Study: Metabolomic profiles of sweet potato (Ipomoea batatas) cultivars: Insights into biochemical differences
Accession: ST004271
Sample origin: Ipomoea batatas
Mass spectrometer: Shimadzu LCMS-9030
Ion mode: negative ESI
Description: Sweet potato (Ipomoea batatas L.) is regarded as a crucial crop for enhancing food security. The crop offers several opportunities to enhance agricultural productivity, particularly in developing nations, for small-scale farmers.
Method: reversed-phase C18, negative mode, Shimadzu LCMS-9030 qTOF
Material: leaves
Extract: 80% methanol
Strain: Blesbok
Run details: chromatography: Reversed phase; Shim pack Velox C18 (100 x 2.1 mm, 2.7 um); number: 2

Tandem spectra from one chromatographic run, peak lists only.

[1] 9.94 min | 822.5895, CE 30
mass/charge: 786.611
RA: 100.0

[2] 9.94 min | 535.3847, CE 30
mass/charge: 489.377, 489.389, 400.373
RA: 100.0, 70.7, 41.9

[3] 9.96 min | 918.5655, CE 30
mass/charge: 130.944, 100.932, 571.379, 712.777
RA: 100.0, 23.7, 7.4, 7.2

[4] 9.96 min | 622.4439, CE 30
mass/charge: 511.338
RA: 100.0

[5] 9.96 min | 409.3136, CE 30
mass/charge: 409.312
RA: 100.0

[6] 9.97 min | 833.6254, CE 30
mass/charge: 787.611, 553.280, 383.337, 223.001, 255.233, 391.225, 605.050, 279.234
RA: 100.0, 31.9, 27.6, 22.4, 21.5, 19.3, 12.5, 12.1

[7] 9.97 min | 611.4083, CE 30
mass/charge: 212.005
RA: 100.0

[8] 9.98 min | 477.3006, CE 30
mass/charge: 309.279, 129.827, 293.404
RA: 100.0, 5.4, 4.9

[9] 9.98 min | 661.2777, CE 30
mass/charge: 255.234, 152.996, 171.006, 433.241
RA: 100.0, 86.4, 58.9, 29.5

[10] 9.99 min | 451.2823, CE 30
mass/charge: 283.265
RA: 100.0

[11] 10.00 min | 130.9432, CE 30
mass/charge: 100.933
RA: 100.0

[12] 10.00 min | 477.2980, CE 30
mass/charge: 309.280
RA: 100.0

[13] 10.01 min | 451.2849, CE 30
mass/charge: 283.265
RA: 100.0

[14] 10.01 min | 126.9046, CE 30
mass/charge: 126.906
RA: 100.0

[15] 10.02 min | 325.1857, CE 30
mass/charge: 183.011, 325.189
RA: 100.0, 91.0

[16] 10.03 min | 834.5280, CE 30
mass/charge: 834.524, 788.617
RA: 100.0, 27.1

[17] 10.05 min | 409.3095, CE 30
mass/charge: 409.312
RA: 100.0

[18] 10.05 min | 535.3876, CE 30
mass/charge: 489.381
RA: 100.0

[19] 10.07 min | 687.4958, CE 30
mass/charge: 279.231
RA: 100.0

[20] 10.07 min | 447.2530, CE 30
mass/charge: 279.233
RA: 100.0

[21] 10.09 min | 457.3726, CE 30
mass/charge: 385.315, 457.374, 313.256, 367.303, 331.269
RA: 100.0, 23.5, 14.8, 13.6, 10.7

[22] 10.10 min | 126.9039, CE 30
mass/charge: 126.905
RA: 100.0

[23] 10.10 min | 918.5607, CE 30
mass/charge: 130.944, 100.933
RA: 100.0, 41.2

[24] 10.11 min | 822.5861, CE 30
mass/charge: 786.612, 822.590
RA: 100.0, 32.6

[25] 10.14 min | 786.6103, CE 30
mass/charge: 786.614
RA: 100.0

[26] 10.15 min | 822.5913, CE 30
mass/charge: 786.613
RA: 100.0

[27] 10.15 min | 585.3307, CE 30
mass/charge: 159.086, 143.053
RA: 100.0, 8.4

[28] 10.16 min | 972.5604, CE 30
mass/charge: 972.560, 488.255
RA: 100.0, 32.0

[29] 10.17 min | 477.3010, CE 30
mass/charge: 309.281
RA: 100.0

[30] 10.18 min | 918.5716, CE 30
mass/charge: 130.944, 100.934
RA: 100.0, 83.3

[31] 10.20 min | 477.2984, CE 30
mass/charge: 309.280, 366.258, 226.419
RA: 100.0, 4.1, 3.9

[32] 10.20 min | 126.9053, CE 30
mass/charge: 126.905
RA: 100.0

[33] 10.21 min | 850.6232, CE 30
mass/charge: 814.648, 410.368, 850.623
RA: 100.0, 34.2, 30.5

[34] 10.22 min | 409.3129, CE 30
mass/charge: 409.312
RA: 100.0

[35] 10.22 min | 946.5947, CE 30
mass/charge: 130.943, 100.933, 204.416, 135.791
RA: 100.0, 24.9, 12.0, 10.1

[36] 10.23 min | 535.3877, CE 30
mass/charge: 489.384
RA: 100.0

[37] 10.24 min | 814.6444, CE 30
mass/charge: 410.360
RA: 100.0

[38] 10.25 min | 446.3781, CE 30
mass/charge: 446.376, 163.074
RA: 100.0, 19.9

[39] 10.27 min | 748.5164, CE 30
mass/charge: 712.539
RA: 100.0

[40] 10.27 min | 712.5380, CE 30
mass/charge: 712.541, 532.475, 550.489
RA: 100.0, 91.1, 66.0

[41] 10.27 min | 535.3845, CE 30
mass/charge: 489.385, 205.326
RA: 100.0, 33.3

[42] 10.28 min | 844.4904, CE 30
mass/charge: 130.943, 100.934
RA: 100.0, 28.8

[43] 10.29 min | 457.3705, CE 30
mass/charge: 385.314, 457.373, 367.305, 395.012
RA: 100.0, 27.1, 14.5, 6.6

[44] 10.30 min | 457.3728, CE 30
mass/charge: 385.316, 457.375, 331.264
RA: 100.0, 59.0, 13.8

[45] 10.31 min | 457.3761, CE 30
mass/charge: 385.314, 457.372
RA: 100.0, 33.5

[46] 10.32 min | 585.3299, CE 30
mass/charge: 159.085, 143.055
RA: 100.0, 10.0

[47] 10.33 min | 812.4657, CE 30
mass/charge: 776.441, 812.464
RA: 100.0, 60.1

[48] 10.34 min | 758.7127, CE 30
mass/charge: 712.539, 532.475, 550.486, 179.055, 101.023, 119.034, 271.227, 712.680, 113.024, 143.035, 131.036, 161.046, 296.257
RA: 100.0, 40.3, 16.5, 7.2, 4.7, 4.1, 3.3, 3.2, 3.1, 2.9, 2.4, 2.2, 2.1

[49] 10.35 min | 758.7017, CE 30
mass/charge: 712.539, 532.475, 550.487, 179.055, 119.035, 101.024, 113.024, 143.035, 271.228, 712.671
RA: 100.0, 43.7, 17.1, 6.9, 6.5, 4.6, 2.8, 2.4, 2.4, 2.0

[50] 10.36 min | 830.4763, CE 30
mass/charge: 116.928
RA: 100.0

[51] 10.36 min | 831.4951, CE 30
mass/charge: 831.504, 116.929, 391.225, 117.929
RA: 100.0, 32.2, 12.4, 11.3

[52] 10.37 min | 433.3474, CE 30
mass/charge: 433.352, 152.997
RA: 100.0, 28.6

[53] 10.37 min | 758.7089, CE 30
mass/charge: 712.539, 532.473, 550.484, 179.056, 119.035, 712.689, 101.024, 271.227, 113.024, 161.044, 143.034, 131.034
RA: 100.0, 35.4, 16.6, 9.5, 4.7, 4.1, 3.2, 3.0, 2.4, 2.3, 2.3, 2.1

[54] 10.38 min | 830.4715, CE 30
mass/charge: 116.928
RA: 100.0

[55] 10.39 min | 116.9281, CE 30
mass/charge: 100.925
RA: 100.0

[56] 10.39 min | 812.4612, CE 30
mass/charge: 812.461, 776.442
RA: 100.0, 95.8

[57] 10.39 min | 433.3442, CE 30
mass/charge: 433.350, 265.158, 221.090
RA: 100.0, 69.0, 18.0

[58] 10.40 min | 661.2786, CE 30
mass/charge: 255.234, 171.006, 661.280
RA: 100.0, 86.8, 35.0

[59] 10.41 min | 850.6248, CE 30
mass/charge: 814.642, 850.621, 410.365
RA: 100.0, 69.4, 25.9

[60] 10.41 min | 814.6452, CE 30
mass/charge: 410.364, 814.642
RA: 100.0, 99.1

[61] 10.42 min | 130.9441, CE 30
mass/charge: 100.934
RA: 100.0

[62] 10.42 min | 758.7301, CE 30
mass/charge: 712.540, 532.474, 550.485, 179.056, 119.034, 101.024, 271.228, 712.699, 113.024, 161.045, 131.035, 143.034, 712.663
RA: 100.0, 34.4, 15.5, 7.7, 6.4, 4.8, 3.3, 3.3, 3.0, 2.5, 2.5, 2.3, 2.3

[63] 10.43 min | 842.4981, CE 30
mass/charge: 128.950
RA: 100.0

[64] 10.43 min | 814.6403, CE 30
mass/charge: 814.647, 410.363, 169.833
RA: 100.0, 78.9, 28.1

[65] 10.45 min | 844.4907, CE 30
mass/charge: 130.944, 100.933
RA: 100.0, 44.2

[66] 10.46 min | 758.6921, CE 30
mass/charge: 712.539, 532.475, 550.486, 179.056, 119.035, 712.697, 271.227, 113.023, 161.046, 143.034, 101.024
RA: 100.0, 37.9, 16.2, 5.8, 5.0, 5.0, 4.4, 3.8, 3.6, 3.0, 2.2

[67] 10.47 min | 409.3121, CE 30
mass/charge: 409.310
RA: 100.0

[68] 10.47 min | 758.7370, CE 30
mass/charge: 712.538, 532.474, 550.485, 712.693, 179.056, 119.035, 113.025, 101.024, 143.035, 161.044, 271.228, 296.259
RA: 100.0, 37.1, 16.9, 7.5, 7.4, 6.1, 3.7, 3.3, 3.0, 2.8, 2.7, 2.3

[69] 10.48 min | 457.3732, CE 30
mass/charge: 385.316, 457.371, 313.259, 174.122
RA: 100.0, 46.3, 10.5, 5.8

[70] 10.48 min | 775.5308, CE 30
mass/charge: 244.579
RA: 100.0

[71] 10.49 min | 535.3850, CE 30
mass/charge: 489.381, 511.737
RA: 100.0, 39.3

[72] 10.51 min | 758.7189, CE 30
mass/charge: 712.538, 532.474, 550.485, 179.056, 119.034, 143.035, 101.024, 161.045, 113.024, 712.695
RA: 100.0, 36.3, 20.6, 8.8, 7.3, 4.1, 2.9, 2.9, 2.5, 2.1

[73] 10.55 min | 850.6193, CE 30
mass/charge: 850.625, 814.652, 524.633
RA: 100.0, 90.7, 34.7

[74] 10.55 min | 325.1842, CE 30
mass/charge: 325.186, 183.012
RA: 100.0, 55.9
